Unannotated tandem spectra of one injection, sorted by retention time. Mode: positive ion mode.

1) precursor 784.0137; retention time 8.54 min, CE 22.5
#m/z	RA
184.073	999

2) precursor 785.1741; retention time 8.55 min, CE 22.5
#m/z	RA
185.077	38
184.073	999

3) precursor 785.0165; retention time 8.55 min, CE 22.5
#m/z	RA
185.077	26
184.073	999

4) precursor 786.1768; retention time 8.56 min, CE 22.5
#m/z	RA
185.077	151
184.073	999

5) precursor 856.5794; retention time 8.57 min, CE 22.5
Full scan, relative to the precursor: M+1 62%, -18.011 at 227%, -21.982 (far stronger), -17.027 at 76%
#m/z	RA
856.576	300
797.500	924
673.516	999
628.537	757
579.532	974
519.927	183
418.749	175
399.759	154
184.074	745
151.106	188
146.982	319
93.968	146
86.096	246

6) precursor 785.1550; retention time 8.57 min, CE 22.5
#m/z	RA
185.077	33
184.073	999

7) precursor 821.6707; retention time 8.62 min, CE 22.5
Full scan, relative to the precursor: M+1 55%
#m/z	RA
734.569	219
184.073	999

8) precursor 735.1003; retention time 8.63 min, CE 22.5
#m/z	RA
185.077	40
184.073	999

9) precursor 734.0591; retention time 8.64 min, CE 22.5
#m/z	RA
184.073	999

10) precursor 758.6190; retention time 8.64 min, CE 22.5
#m/z	RA
699.486	37
575.493	27
185.077	59
184.073	999
146.982	77
86.096	37

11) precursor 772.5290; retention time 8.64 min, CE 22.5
#m/z	RA
196.073	30
184.073	999

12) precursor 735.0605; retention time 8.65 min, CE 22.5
#m/z	RA
185.077	35
184.073	999

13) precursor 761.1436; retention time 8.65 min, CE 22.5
#m/z	RA
185.077	40
184.073	999

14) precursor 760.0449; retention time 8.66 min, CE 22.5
#m/z	RA
184.073	999

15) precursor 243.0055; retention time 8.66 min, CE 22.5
#m/z	RA
213.077	861
198.221	999
84.872	749

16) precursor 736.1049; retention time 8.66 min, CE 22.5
#m/z	RA
185.077	163
184.073	999

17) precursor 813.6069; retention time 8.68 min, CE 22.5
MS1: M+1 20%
#m/z	RA
813.615	68
629.550	100
341.305	54
186.078	187
185.077	290
184.073	999

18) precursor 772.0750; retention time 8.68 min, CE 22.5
#m/z	RA
760.581	33
723.495	47
630.544	40
599.501	45
196.073	113
185.076	24
184.073	999
146.982	76
86.097	41

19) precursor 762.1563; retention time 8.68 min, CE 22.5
#m/z	RA
185.077	163
184.073	999

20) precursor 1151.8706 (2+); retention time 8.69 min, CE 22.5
#m/z	RA
1755.339	41
1543.154	69
1542.146	55
1521.161	152
1520.162	177
783.570	289
782.565	734
762.594	41
761.586	142
760.586	452
724.504	127
723.495	302
600.509	48
599.499	215
339.591	30
286.527	29
256.875	29
189.653	21
185.076	34
184.073	999
177.416	23
176.596	21

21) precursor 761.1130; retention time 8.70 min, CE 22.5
#m/z	RA
185.077	32
184.073	999

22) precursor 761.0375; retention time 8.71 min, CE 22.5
#m/z	RA
185.077	24
184.073	999

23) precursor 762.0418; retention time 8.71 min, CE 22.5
#m/z	RA
185.077	148
184.073	999

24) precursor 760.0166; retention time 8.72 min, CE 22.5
#m/z	RA
184.073	999

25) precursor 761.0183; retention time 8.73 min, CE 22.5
#m/z	RA
185.077	29
184.073	999

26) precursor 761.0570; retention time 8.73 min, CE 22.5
#m/z	RA
184.073	999

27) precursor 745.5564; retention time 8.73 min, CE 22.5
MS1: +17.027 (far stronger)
#m/z	RA
604.533	190
565.541	330
547.527	593
546.529	112
489.245	87
429.131	88
316.068	84
282.281	82
265.273	557
264.268	999
247.245	97
230.264	78
184.073	803
178.983	75
110.953	75
83.085	84
63.953	73

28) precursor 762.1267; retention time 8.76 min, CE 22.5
#m/z	RA
185.077	158
184.073	999

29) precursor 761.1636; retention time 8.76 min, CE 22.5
#m/z	RA
185.077	32
184.073	999

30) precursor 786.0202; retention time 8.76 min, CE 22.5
#m/z	RA
184.073	999

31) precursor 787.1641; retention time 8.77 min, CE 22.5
#m/z	RA
185.077	35
184.073	999

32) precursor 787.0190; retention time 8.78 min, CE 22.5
#m/z	RA
185.077	32
184.073	999

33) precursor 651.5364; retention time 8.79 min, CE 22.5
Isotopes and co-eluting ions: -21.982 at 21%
#m/z	RA
651.536	999
402.209	148
299.123	123
293.759	144
261.230	116
229.821	115
184.054	130
111.861	126
95.086	112
85.101	114
81.070	202
79.054	112
65.921	92
57.036	88

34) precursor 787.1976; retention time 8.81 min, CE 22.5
#m/z	RA
185.077	45
184.073	999

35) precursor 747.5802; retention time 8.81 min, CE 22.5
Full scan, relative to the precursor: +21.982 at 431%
#m/z	RA
747.570	61
578.522	31
185.077	151
184.073	999

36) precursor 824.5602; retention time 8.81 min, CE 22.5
#m/z	RA
765.483	78
184.073	999
162.956	80
86.096	49

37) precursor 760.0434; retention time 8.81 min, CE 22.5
#m/z	RA
184.073	999

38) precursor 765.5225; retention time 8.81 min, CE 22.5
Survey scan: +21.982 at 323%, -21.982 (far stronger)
#m/z	RA
765.518	424
722.473	283
636.994	68
624.502	781
623.497	107
602.519	114
580.541	529
579.531	68
524.318	55
434.360	50
350.676	54
313.276	57
205.918	52
197.770	47
192.053	48
187.081	192
186.078	611
185.077	468
184.073	999
164.008	573
120.966	235
80.913	48

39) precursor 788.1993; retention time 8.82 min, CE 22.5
#m/z	RA
185.077	152
184.073	999

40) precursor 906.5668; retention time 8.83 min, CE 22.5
#m/z	RA
808.582	999
771.967	35
749.510	625
629.552	257
625.518	537
603.531	101
341.305	104
184.074	40
173.150	26
146.982	293
122.963	25
86.096	146
83.881	21

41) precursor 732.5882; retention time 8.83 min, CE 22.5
#m/z	RA
591.524	23
185.076	21
184.073	999

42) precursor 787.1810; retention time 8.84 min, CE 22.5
#m/z	RA
185.077	33
184.073	999

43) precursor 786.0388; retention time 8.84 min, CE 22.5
#m/z	RA
184.073	999

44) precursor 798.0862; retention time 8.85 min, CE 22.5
#m/z	RA
184.073	999
86.096	25

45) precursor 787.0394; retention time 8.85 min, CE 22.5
#m/z	RA
185.077	22
184.073	999

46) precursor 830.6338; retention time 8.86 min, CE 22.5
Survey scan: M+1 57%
#m/z	RA
826.339	31
786.592	168
602.518	55
587.756	32
565.177	28
537.911	30
184.073	999
176.069	27
137.847	23
136.021	31
88.112	39
67.924	25
64.045	24

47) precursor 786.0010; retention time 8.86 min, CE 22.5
#m/z	RA
184.073	999

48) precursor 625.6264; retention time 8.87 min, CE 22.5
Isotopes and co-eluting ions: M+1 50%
#m/z	RA
88.112	999

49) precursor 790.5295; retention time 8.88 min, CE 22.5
#m/z	RA
747.492	58
649.517	186
627.535	29
605.550	999
352.284	32
339.289	32
267.268	27
265.252	34
187.081	35
186.078	189
185.077	252
184.073	628
164.008	124
120.966	42
109.101	29
97.101	26
95.085	33

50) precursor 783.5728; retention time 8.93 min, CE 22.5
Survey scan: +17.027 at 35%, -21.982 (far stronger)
#m/z	RA
783.566	121
724.496	78
642.549	52
600.506	145
578.526	22
184.073	999
146.982	103
86.097	71

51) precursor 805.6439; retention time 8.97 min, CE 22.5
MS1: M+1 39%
#m/z	RA
577.519	999
332.701	26
287.009	24
185.078	29
184.074	150
88.112	363
73.053	22

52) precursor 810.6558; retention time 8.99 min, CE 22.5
#m/z	RA
185.077	38
184.073	999

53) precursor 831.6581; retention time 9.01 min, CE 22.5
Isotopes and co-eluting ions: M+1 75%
#m/z	RA
796.946	36
603.535	999
577.520	96
402.784	26
382.359	31
354.337	27
315.866	32
184.073	249
116.878	28
92.036	25
89.101	25
88.112	274
79.965	24

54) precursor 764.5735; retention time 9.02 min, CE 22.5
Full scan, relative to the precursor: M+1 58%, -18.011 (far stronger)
#m/z	RA
186.078	36
185.077	59
184.073	139
102.128	999

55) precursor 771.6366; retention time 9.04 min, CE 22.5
#m/z	RA
630.544	999
629.541	180
628.538	195
344.314	66
343.311	166
342.308	235
341.304	119
204.183	27
203.180	31
184.073	925
119.085	30
97.101	22
95.085	42
85.101	23
81.070	33
71.085	23
70.061	45
67.054	21
57.070	25

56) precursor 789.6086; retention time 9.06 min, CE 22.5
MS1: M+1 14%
#m/z	RA
789.613	76
649.514	21
604.536	23
186.078	210
185.077	300
184.073	999
86.097	23

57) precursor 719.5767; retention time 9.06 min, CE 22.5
#m/z	RA
719.578	29
578.522	999
577.519	86
185.077	53
184.073	403
95.086	20

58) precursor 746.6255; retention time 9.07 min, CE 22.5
#m/z	RA
605.541	972
604.538	162
603.534	84
266.256	32
265.253	32
185.077	120
184.073	999
97.101	20
95.085	25
81.070	20

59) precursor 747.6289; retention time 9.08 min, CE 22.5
#m/z	RA
606.545	485
605.541	102
604.538	114
186.078	68
185.077	192
184.073	999

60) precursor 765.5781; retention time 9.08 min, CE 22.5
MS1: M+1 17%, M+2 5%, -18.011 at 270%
#m/z	RA
103.131	119
102.128	999
60.081	30

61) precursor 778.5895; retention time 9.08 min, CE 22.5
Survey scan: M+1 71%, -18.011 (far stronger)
#m/z	RA
593.550	319
186.078	49
185.077	42
184.073	131
116.143	999

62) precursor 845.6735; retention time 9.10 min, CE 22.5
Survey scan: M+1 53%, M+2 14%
#m/z	RA
717.916	69
603.534	822
311.872	59
242.198	60
231.783	57
184.073	581
102.128	999
61.886	58

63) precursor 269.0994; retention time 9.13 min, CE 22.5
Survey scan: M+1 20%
#m/z	RA
269.099	999
251.201	18
240.013	17
201.035	15
149.023	26
135.868	14
100.084	13
64.940	14
52.930	13

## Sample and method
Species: Homo sapiens
Acquired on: Thermo Q Exactive Orbitrap
Run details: strain: HepG2; method: Reversed phase; Acquity CSH C18 (100 x 2.1mm, 1.7um); time: 24 h; material: HepG2 cells; treatment: untreated control
Title: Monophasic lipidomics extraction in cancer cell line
